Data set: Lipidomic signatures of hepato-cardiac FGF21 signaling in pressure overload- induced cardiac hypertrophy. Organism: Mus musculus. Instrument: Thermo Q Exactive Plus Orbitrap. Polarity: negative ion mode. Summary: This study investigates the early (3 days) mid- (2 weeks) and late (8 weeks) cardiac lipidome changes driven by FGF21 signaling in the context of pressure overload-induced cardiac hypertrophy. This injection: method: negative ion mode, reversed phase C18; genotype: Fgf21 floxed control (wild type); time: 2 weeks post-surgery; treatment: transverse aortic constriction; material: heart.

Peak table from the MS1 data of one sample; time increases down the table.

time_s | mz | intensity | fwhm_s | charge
640 | 641.0450 | 7.1e4 | 88 | -
640 | 491.0342 | 6.3e4 | 30 | -
640 | 212.9973 | 7.7e4 | 14 | -
640 | 445.0121 | 7.4e4 | 32 | -
640 | 453.0184 | 6.7e4 | 14 | -
641 | 840.4707 | 2.0e5 | 9 | 1
641 | 569.0448 | 6.9e4 | 8 | -
642 | 267.0099 | 7.9e4 | 16 | -
642 | 1489.0942 | 6.4e4 | 8 | -
642 | 411.0099 | 6.4e4 | 26 | -
642 | 399.0104 | 7.0e4 | 96 | -
642 | 473.0052 | 6.6e4 | 31 | -
643 | 838.5969 | 3.0e5 | 15 | 1
644 | 869.4830 | 6.5e4 | 8 | -
644 | 852.4754 | 6.4e4 | 5 | -
645 | 850.4696 | 3.6e5 | 11 | -
645 | 710.5042 | 3.0e5 | 11 | -
645 | 842.5327 | 1.9e5 | 16 | -
645 | 904.5026 | 1.1e5 | 9 | -
645 | 878.4792 | 1.0e5 | 10 | -
645 | 611.0343 | 9.3e4 | 58 | -
645 | 834.5307 | 7.7e4 | 8 | -
645 | 775.2510 | 7.6e4 | 7 | -
645 | 187.9408 | 7.4e4 | 12 | -
645 | 317.0063 | 6.5e4 | 13 | -
646 | 918.4365 | 1.0e5 | 12 | -
646 | 230.9873 | 7.2e4 | 15 | -
647 | 851.4728 | 1.6e5 | 12 | -
647 | 920.4354 | 1.5e5 | 9 | 1
647 | 711.5072 | 1.5e5 | 10 | -
647 | 613.5167 | 1.2e5 | 8 | 1
647 | 917.4360 | 7.9e4 | 11 | -
647 | 773.8369 | 7.6e4 | 10 | -
647 | 235.0031 | 7.0e4 | 11 | -
648 | 893.4441 | 1.3e5 | 8 | -
648 | 843.5355 | 1.3e5 | 12 | -
648 | 868.4811 | 1.2e5 | 8 | -
648 | 919.4377 | 8.3e4 | 10 | -
648 | 724.5303 | 7.8e4 | 13 | -
648 | 922.4761 | 2.9e5 | 16 | -
648 | 781.5579 | 2.7e5 | 11 | 1
648 | 393.0197 | 7.2e4 | 11 | -
648 | 591.0476 | 6.4e4 | 28 | -
649 | 880.4802 | 1.1e5 | 4 | -
649 | 584.5264 | 1.5e5 | 10 | 1
650 | 900.4872 | 2.5e5 | 8 | 1
650 | 367.0042 | 7.5e4 | 37 | -
650 | 157.8997 | 7.4e4 | 14 | -
651 | 581.5270 | 3.3e5 | 64 | -
651 | 537.0385 | 6.5e4 | 16 | -
651 | 541.0507 | 6.3e4 | 16 | -
652 | 289.0119 | 8.5e4 | 47 | -
652 | 557.0254 | 6.9e4 | 75 | -
653 | 904.4817 | 3.6e5 | 10 | 1
653 | 949.4908 | 7.9e4 | 7 | -
653 | 1072.4042 | 7.3e4 | 11 | -
653 | 435.0080 | 6.5e4 | 48 | -
654 | 1245.7070 | 1.7e5 | 11 | -
654 | 582.5304 | 1.3e5 | 46 | -
654 | 913.4450 | 1.1e5 | 9 | -
654 | 633.5583 | 6.8e4 | 19 | -
655 | 628.5529 | 1.4e5 | 9 | 1
655 | 1131.7307 | 1.3e5 | 10 | 1
656 | 792.6044 | 2.2e5 | 25 | -
656 | 1246.7105 | 1.5e5 | 11 | -
656 | 230.9880 | 7.3e4 | 13 | -
657 | 187.9773 | 1.0e5 | 10 | -
657 | 943.4563 | 7.4e4 | 7 | -
657 | 459.0279 | 6.9e4 | 109 | -
657 | 952.4870 | 1.4e5 | 10 | -
657 | 872.5435 | 7.2e4 | 10 | 1
657 | 249.9782 | 6.7e4 | 24 | -
658 | 1247.7125 | 6.5e4 | 13 | -
659 | 212.9102 | 3.1e5 | 48 | -
659 | 222.8839 | 1.7e5 | 4 | -
659 | 245.0043 | 8.5e4 | 23 | -
660 | 230.9881 | 8.8e4 | 4 | -
661 | 339.0089 | 1.0e5 | 57 | -
661 | 212.9973 | 8.4e4 | 14 | -
662 | 229.0089 | 1.1e5 | 138 | -
663 | 197.0023 | 1.0e5 | 54 | -
665 | 301.9560 | 1.7e5 | 40 | -
665 | 816.6334 | 1.2e5 | 13 | -
666 | 230.9880 | 7.0e4 | 6 | -
666 | 298.8658 | 6.4e4 | 30 | -
668 | 894.6251 | 3.2e5 | 15 | 1
668 | 212.9974 | 7.8e4 | 5 | -
668 | 334.8244 | 7.2e4 | 21 | -
668 | 358.8484 | 6.8e4 | 21 | -
668 | 332.8274 | 1.9e5 | 24 | -
668 | 704.5251 | 7.9e4 | 13 | 1
669 | 349.8174 | 7.6e4 | 20 | -
670 | 199.8503 | 3.6e5 | 22 | -
670 | 216.8456 | 9.8e4 | 27 | -
671 | 359.8463 | 1.4e5 | 20 | -
671 | 456.8333 | 7.9e4 | 21 | -
671 | 259.9011 | 3.1e5 | 35 | -
671 | 277.8750 | 6.8e4 | 31 | -
672 | 805.5809 | 7.9e4 | 21 | -
672 | 230.9883 | 7.9e4 | 10 | -
672 | 322.7983 | 7.8e4 | 21 | -
673 | 200.8507 | 9.6e4 | 24 | -
673 | 212.9973 | 7.8e4 | 4 | -
673 | 260.8992 | 7.0e4 | 36 | -
674 | 401.8814 | 2.0e5 | 18 | 1
674 | 1235.8012 | 1.4e5 | 9 | 1
674 | 762.5460 | 1.1e5 | 11 | -
675 | 814.5983 | 2.4e5 | 16 | -
675 | 287.9040 | 2.1e5 | 21 | 1
675 | 229.8613 | 1.3e5 | 22 | -
675 | 243.9136 | 8.5e4 | 23 | -
675 | 212.9972 | 7.3e4 | 4 | -
675 | 219.8323 | 1.2e5 | 21 | -
676 | 803.6299 | 3.1e5 | 14 | 1
676 | 906.6250 | 2.7e5 | 17 | 1
676 | 789.5669 | 7.4e4 | 12 | -
677 | 622.5425 | 2.9e5 | 11 | 1
678 | 925.4918 | 1.1e5 | 11 | 1
679 | 202.8564 | 2.3e5 | 26 | -
679 | 736.5204 | 1.7e5 | 10 | 1
679 | 243.9530 | 1.1e5 | 36 | -
679 | 256.9065 | 1.5e5 | 29 | -
679 | 815.6019 | 1.2e5 | 15 | -
680 | 840.6136 | 2.3e5 | 15 | 1
680 | 207.0043 | 6.7e4 | 71 | -
680 | 467.0141 | 6.4e4 | 56 | -
681 | 230.9877 | 7.8e4 | 8 | -
682 | 1090.4147 | 9.1e4 | 16 | -
684 | 849.4585 | 1.8e5 | 13 | 1
684 | 943.4898 | 1.5e5 | 12 | -
684 | 860.5432 | 1.2e5 | 13 | -
685 | 940.4871 | 2.1e5 | 13 | -
685 | 391.0022 | 8.8e4 | 54 | -
686 | 931.4562 | 1.2e5 | 12 | -
686 | 894.4870 | 7.8e4 | 12 | -
686 | 800.4546 | 1.3e5 | 12 | -
686 | 417.0173 | 8.2e4 | 162 | -
686 | 1089.4162 | 7.6e4 | 13 | -
686 | 230.9881 | 7.6e4 | 11 | -
687 | 245.0042 | 8.8e4 | 24 | -
687 | 796.5684 | 6.9e4 | 13 | -
687 | 451.0027 | 6.5e4 | 46 | -
687 | 557.0254 | 6.3e4 | 126 | -
688 | 730.5405 | 2.9e5 | 22 | 1
688 | 893.4846 | 2.4e5 | 10 | -
688 | 868.4815 | 1.2e5 | 12 | 1
688 | 932.6152 | 7.4e4 | 10 | -
688 | 545.0257 | 6.9e4 | 110 | -
688 | 801.4571 | 6.8e4 | 16 | -
689 | 633.5585 | 8.0e4 | 32 | -
689 | 161.9124 | 7.0e4 | 52 | -
689 | 527.0152 | 6.6e4 | 127 | -
690 | 917.4855 | 2.4e5 | 12 | 1
690 | 866.6292 | 1.0e5 | 19 | 1
690 | 305.0033 | 7.9e4 | 46 | -
690 | 249.9781 | 6.9e4 | 12 | -
690 | 778.5782 | 1.1e5 | 7 | -
690 | 916.4870 | 6.7e4 | 11 | -
691 | 746.5507 | 1.6e5 | 12 | 1
691 | 295.0014 | 7.3e4 | 190 | -
691 | 193.0861 | 6.4e4 | 101 | -
692 | 212.9973 | 1.1e5 | 17 | -
693 | 818.5719 | 3.3e5 | 12 | 1
694 | 736.5719 | 1.5e5 | 11 | 1
695 | 230.9881 | 7.6e4 | 4 | -
695 | 587.0355 | 6.4e4 | 12 | -
696 | 353.0246 | 8.5e4 | 163 | -
696 | 1048.4040 | 6.5e4 | 9 | -
696 | 220.8867 | 2.8e5 | 3 | -
696 | 222.8838 | 1.7e5 | 5 | -
697 | 898.4763 | 1.6e5 | 11 | -
697 | 890.4481 | 6.9e4 | 10 | -
698 | 818.5332 | 6.9e4 | 14 | -
698 | 195.0066 | 6.4e4 | 57 | -
699 | 889.4456 | 1.4e5 | 11 | -
700 | 753.5543 | 2.8e5 | 11 | 1
700 | 884.6309 | 2.4e5 | 11 | 1
700 | 582.5304 | 6.3e4 | 33 | -
701 | 953.5605 | 2.0e5 | 15 | -
701 | 744.6141 | 9.7e4 | 13 | -
702 | 856.6086 | 2.9e5 | 17 | 1
702 | 951.5602 | 1.8e5 | 15 | -
702 | 918.6101 | 1.6e5 | 13 | 1
702 | 1066.7124 | 1.4e5 | 8 | 1
703 | 952.5590 | 3.2e5 | 15 | -
703 | 743.5978 | 2.3e5 | 12 | 1
703 | 820.6192 | 1.1e5 | 13 | 1
703 | 954.5617 | 7.4e4 | 16 | -
703 | 872.6201 | 7.4e4 | 15 | -
704 | 793.6000 | 9.9e4 | 15 | -
704 | 932.6399 | 8.8e4 | 15 | 1
704 | 775.5144 | 7.8e4 | 16 | -
704 | 289.0118 | 7.3e4 | 38 | -
704 | 909.6337 | 7.5e4 | 12 | -
705 | 917.6073 | 2.4e5 | 13 | -
705 | 929.4849 | 1.8e5 | 12 | -
705 | 743.6116 | 1.8e5 | 13 | -
706 | 779.5704 | 2.2e5 | 13 | -
706 | 831.6518 | 1.2e5 | 12 | -
706 | 924.4925 | 1.2e5 | 12 | -
706 | 673.0320 | 6.5e4 | 9 | -
706 | 915.4615 | 6.5e4 | 13 | 1
706 | 503.0155 | 6.4e4 | 37 | -
706 | 880.4813 | 1.7e5 | 10 | 1
706 | 871.6169 | 1.1e5 | 16 | -
707 | 930.4880 | 9.9e4 | 12 | -
707 | 757.5590 | 8.4e4 | 24 | -
708 | 230.9880 | 8.8e4 | 5 | -
708 | 728.5522 | 6.5e4 | 16 | -
709 | 333.0187 | 9.5e4 | 144 | -
709 | 591.0282 | 6.5e4 | 132 | -
709 | 212.9973 | 8.9e4 | 23 | -
709 | 828.6246 | 8.8e4 | 10 | -
709 | 483.0089 | 7.4e4 | 201 | -
710 | 756.5559 | 1.8e5 | 20 | -
711 | 816.6134 | 3.0e5 | 18 | 1
711 | 962.6798 | 6.7e4 | 8 | -
711 | 827.6206 | 1.4e5 | 10 | -
712 | 702.5457 | 3.0e5 | 19 | -
712 | 802.5779 | 1.2e5 | 14 | -
712 | 230.9880 | 7.1e4 | 6 | -
713 | 183.0064 | 7.0e4 | 223 | -
714 | 788.5614 | 3.3e5 | 14 | 1
714 | 703.5487 | 1.4e5 | 18 | -
714 | 287.9039 | 8.2e4 | 14 | -
714 | 249.9782 | 8.1e4 | 3 | -
714 | 187.9408 | 6.7e4 | 7 | -
714 | 301.9560 | 8.7e4 | 13 | -
715 | 248.9991 | 7.9e4 | 88 | -
716 | 201.8582 | 2.3e5 | 15 | -
716 | 314.8610 | 1.0e5 | 19 | -
716 | 259.9011 | 9.2e4 | 11 | -
716 | 258.9009 | 3.3e5 | 15 | -
716 | 332.8273 | 1.4e5 | 15 | -
716 | 198.8636 | 1.2e5 | 13 | -
716 | 954.5240 | 1.1e5 | 11 | -
717 | 212.9102 | 2.3e5 | 16 | -
717 | 955.5229 | 1.7e5 | 12 | 1
717 | 230.9880 | 8.0e4 | 12 | -
717 | 199.8502 | 9.8e4 | 10 | -
717 | 920.5706 | 8.3e4 | 13 | -
717 | 392.8385 | 6.4e4 | 20 | -
718 | 215.8453 | 1.9e5 | 10 | -
719 | 185.0021 | 6.5e4 | 136 | -
719 | 359.8461 | 6.9e4 | 14 | -
719 | 298.8657 | 6.8e4 | 19 | -
721 | 206.9719 | 9.7e4 | 10 | -
721 | 356.9081 | 6.7e4 | 22 | -
721 | 909.6444 | 9.1e4 | 12 | -
721 | 795.5759 | 6.3e4 | 12 | -
722 | 220.8868 | 2.6e5 | 3 | -
722 | 222.8838 | 1.9e5 | 3 | -
725 | 343.8534 | 1.4e5 | 25 | -
726 | 340.8601 | 1.5e5 | 36 | -
726 | 262.9952 | 8.9e4 | 150 | -
726 | 194.9234 | 7.9e4 | 56 | -
726 | 541.0311 | 7.3e4 | 137 | -
726 | 190.9928 | 7.1e4 | 186 | -
727 | 230.9882 | 7.5e4 | 6 | -
727 | 218.9880 | 1.4e5 | 27 | -
729 | 1004.5918 | 7.8e4 | 11 | -
729 | 348.9935 | 6.4e4 | 74 | -
730 | 249.9781 | 9.2e4 | 15 | -
731 | 187.9772 | 1.5e5 | 54 | -
731 | 874.4766 | 1.1e5 | 12 | -
731 | 321.0183 | 7.8e4 | 145 | -
731 | 419.0329 | 1.0e5 | 152 | -
731 | 301.0120 | 7.9e4 | 122 | -
732 | 212.9973 | 8.6e4 | 12 | -
732 | 245.0042 | 8.2e4 | 43 | -
732 | 795.6290 | 6.3e4 | 10 | -
733 | 826.4711 | 2.9e5 | 10 | 1
733 | 597.0555 | 7.0e4 | 134 | -
733 | 285.0169 | 6.7e4 | 34 | -
733 | 539.0348 | 6.6e4 | 79 | -
733 | 405.0172 | 1.2e5 | 192 | -
733 | 894.6252 | 9.5e4 | 15 | 1
734 | 323.0139 | 1.4e5 | 148 | -
734 | 983.5408 | 9.5e4 | 28 | -
734 | 729.5538 | 1.1e5 | 13 | -
734 | 465.0181 | 1.0e5 | 167 | -
734 | 769.6131 | 8.7e4 | 10 | -
734 | 315.0279 | 7.6e4 | 40 | -
734 | 230.9881 | 6.9e4 | 5 | -
735 | 277.0108 | 8.6e4 | 62 | -
735 | 593.0436 | 8.5e4 | 33 | -
735 | 215.0130 | 6.7e4 | 210 | -
735 | 943.6214 | 6.5e4 | 14 | -
736 | 946.5859 | 2.0e5 | 26 | 1
736 | 497.0246 | 9.1e4 | 90 | -
736 | 901.5987 | 8.0e4 | 25 | -
736 | 401.0422 | 7.7e4 | 92 | -
736 | 623.0343 | 6.7e4 | 110 | -
736 | 195.0066 | 6.5e4 | 77 | -
736 | 220.8867 | 2.4e5 | 3 | -
736 | 822.5808 | 1.2e5 | 26 | 1
736 | 870.6241 | 7.4e4 | 20 | -
737 | 980.5395 | 2.2e5 | 28 | -
737 | 978.5753 | 1.0e5 | 12 | -
737 | 327.0079 | 6.3e4 | 61 | -
738 | 300.9919 | 9.8e4 | 41 | -
738 | 289.0117 | 6.7e4 | 8 | -
738 | 772.5877 | 1.9e5 | 20 | 1
738 | 836.6202 | 1.2e5 | 22 | -
738 | 389.0059 | 8.4e4 | 95 | -
738 | 223.0194 | 8.3e4 | 91 | -
738 | 399.0103 | 6.7e4 | 73 | -
738 | 345.0185 | 6.3e4 | 64 | -
739 | 849.5989 | 7.2e4 | 23 | -
740 | 764.5607 | 1.0e5 | 17 | 1
740 | 212.9973 | 9.1e4 | 10 | -
740 | 399.0267 | 6.7e4 | 146 | -
740 | 347.0140 | 6.5e4 | 88 | -
741 | 174.9977 | 6.7e4 | 85 | -
741 | 375.0093 | 6.3e4 | 58 | -
742 | 245.0040 | 8.5e4 | 5 | -
742 | 679.0593 | 7.5e4 | 47 | -
742 | 365.0048 | 6.3e4 | 77 | -
742 | 790.5670 | 1.4e5 | 13 | -
742 | 900.5961 | 1.3e5 | 29 | -
742 | 545.0430 | 6.7e4 | 55 | -
744 | 415.0215 | 9.8e4 | 158 | -
744 | 221.0037 | 7.2e4 | 142 | -
745 | 679.5331 | 9.0e4 | 11 | -
745 | 447.0278 | 1.0e5 | 149 | -
746 | 401.0060 | 8.5e4 | 136 | -
747 | 627.5324 | 3.0e5 | 11 | 1
747 | 678.5298 | 2.2e5 | 11 | -
747 | 212.9973 | 9.4e4 | 9 | -
747 | 245.0042 | 8.9e4 | 8 | -
747 | 230.9878 | 8.9e4 | 5 | -
747 | 509.0244 | 7.9e4 | 52 | -
748 | 943.5008 | 1.6e5 | 12 | 1
748 | 281.0057 | 7.4e4 | 178 | -
748 | 335.0141 | 7.0e4 | 89 | -
748 | 600.5135 | 6.4e4 | 8 | -
748 | 894.4975 | 6.6e4 | 13 | -
749 | 437.0234 | 1.0e5 | 253 | -
749 | 230.9878 | 7.5e4 | 6 | -
749 | 942.5027 | 6.5e4 | 9 | -
750 | 216.9924 | 6.9e4 | 163 | -
751 | 768.5562 | 3.3e5 | 13 | 1
752 | 200.1185 | 1.1e5 | 146 | -
753 | 188.9971 | 1.4e5 | 146 | -
753 | 845.5904 | 1.1e5 | 12 | -
753 | 298.8658 | 7.2e4 | 34 | -
753 | 212.9973 | 1.1e5 | 4 | -
753 | 245.0040 | 7.3e4 | 5 | -
754 | 844.5871 | 1.8e5 | 12 | -
755 | 967.5013 | 1.4e5 | 13 | 1
755 | 289.0119 | 7.4e4 | 46 | -
756 | 257.0052 | 7.6e4 | 142 | -
756 | 966.5024 | 6.6e4 | 9 | -
756 | 356.9082 | 6.5e4 | 35 | -
756 | 314.8611 | 1.2e5 | 36 | -
756 | 238.9946 | 8.2e4 | 230 | -
757 | 373.0110 | 1.2e5 | 159 | -
757 | 245.0043 | 7.3e4 | 7 | -
758 | 334.8245 | 7.4e4 | 30 | -
759 | 212.9973 | 8.1e4 | 5 | -
760 | 230.9883 | 7.3e4 | 14 | -
760 | 182.9864 | 7.0e4 | 79 | -
760 | 180.9907 | 6.8e4 | 103 | -
762 | 884.6307 | 1.0e5 | 15 | -
762 | 183.9162 | 6.4e4 | 23 | -
763 | 908.6405 | 1.8e5 | 26 | -
763 | 212.9971 | 8.2e4 | 4 | -
765 | 331.8296 | 7.0e4 | 35 | -
765 | 760.5662 | 6.4e4 | 14 | -
766 | 359.8463 | 1.5e5 | 29 | -
766 | 245.0042 | 8.4e4 | 5 | -
768 | 909.6440 | 1.0e5 | 23 | -
768 | 230.9881 | 7.1e4 | 5 | -
768 | 260.8992 | 7.0e4 | 26 | -
768 | 245.0043 | 6.7e4 | 7 | -
769 | 256.9065 | 1.1e5 | 26 | -
770 | 802.5775 | 2.2e5 | 14 | -
770 | 219.8323 | 1.5e5 | 17 | -
770 | 349.8173 | 9.9e4 | 22 | -
770 | 358.8484 | 8.3e4 | 27 | -
770 | 277.8750 | 7.2e4 | 21 | -
772 | 287.9040 | 3.4e5 | 23 | -
772 | 173.9251 | 2.7e5 | 4 | -
772 | 401.8813 | 2.5e5 | 15 | 1
772 | 229.8613 | 2.3e5 | 13 | -
772 | 249.9782 | 2.0e5 | 5 | -
772 | 301.9560 | 2.0e5 | 27 | -
772 | 216.8455 | 1.3e5 | 20 | -
772 | 187.9409 | 1.0e5 | 7 | -
772 | 243.9136 | 9.8e4 | 25 | -
772 | 183.8552 | 9.7e4 | 20 | -
772 | 283.7818 | 7.0e4 | 16 | -
774 | 198.8636 | 3.6e5 | 28 | -
774 | 259.9011 | 2.8e5 | 28 | -
774 | 202.8564 | 1.8e5 | 29 | -
774 | 243.9530 | 7.5e4 | 28 | -
774 | 456.8333 | 7.3e4 | 23 | -
775 | 332.8274 | 2.0e5 | 30 | -
775 | 322.7983 | 7.7e4 | 28 | -
775 | 227.9067 | 6.6e4 | 24 | -
